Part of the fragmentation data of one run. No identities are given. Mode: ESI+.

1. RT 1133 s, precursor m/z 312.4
Mass;RelativeIntensity (%)
94.9;4
99.9;7
111.7;3
121.0;6
135.0;3
177.1;15
194.1;64
230.1;100
276.1;26

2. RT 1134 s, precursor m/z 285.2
Mass;RelativeIntensity (%)
171.1;9
175.1;10
184.9;9
211.1;14
213.2;14
225.1;16
229.2;11
239.3;9
257.1;15
267.1;100

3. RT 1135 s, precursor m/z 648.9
Mass;RelativeIntensity (%)
353.1;27
413.3;31
489.1;81
561.8;36
562.8;27
568.9;68
573.1;41
630.1;100
631.3;65
632.1;25

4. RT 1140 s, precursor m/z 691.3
Mass;RelativeIntensity (%)
590.6;14
610.9;34
613.1;26
619.1;10
631.2;14
655.3;17
659.2;10
664.2;31
672.4;45
673.2;100

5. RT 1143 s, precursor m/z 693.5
Mass;RelativeIntensity (%)
452.8;4
525.4;4
561.4;3
610.8;5
624.8;4
656.9;6
661.6;5
674.3;10
675.1;15
693.6;100

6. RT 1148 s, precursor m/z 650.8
Mass;RelativeIntensity (%)
486.9;14
488.2;53
491.0;5
504.1;4
561.4;10
576.0;81
601.1;7
619.1;10
632.3;11
650.4;100

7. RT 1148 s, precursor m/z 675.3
Mass;RelativeIntensity (%)
557.2;93
558.3;3
588.4;17
616.3;7
631.2;2
643.2;100
644.3;3
647.2;6
648.1;4
657.2;9

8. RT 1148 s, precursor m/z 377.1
Mass;RelativeIntensity (%)
195.1;9
245.0;5
247.0;5
249.2;8
263.0;6
264.9;6
341.0;5
359.1;100
359.8;7
377.3;20

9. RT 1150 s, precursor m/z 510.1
Mass;RelativeIntensity (%)
183.8;35
227.1;15
405.2;22
464.2;20
465.2;15
481.3;21
491.5;87
492.3;100
493.3;25
501.2;32

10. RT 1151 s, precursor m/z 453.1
Mass;RelativeIntensity (%)
221.0;100
235.1;3
272.9;5
300.7;5
319.0;42
420.1;3
435.0;20
438.3;2
453.3;6

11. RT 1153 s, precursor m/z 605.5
Mass;RelativeIntensity (%)
501.3;8
529.4;18
530.4;8
536.2;6
545.5;7
559.4;6
561.2;11
574.5;17
587.0;5
605.4;100

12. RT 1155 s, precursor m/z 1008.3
Mass;RelativeIntensity (%)
370.3;29
541.5;49
597.1;43
761.7;51
873.7;49
902.8;28
947.0;25
971.5;100
989.2;52
990.2;33

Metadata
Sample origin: Hyalidium penicilliforme
MS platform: LTQ Advantage Max spectrometer
Method: LTQ Advantage Max
Dataset: Cyanobacteria, Hyalidium penicilliforme
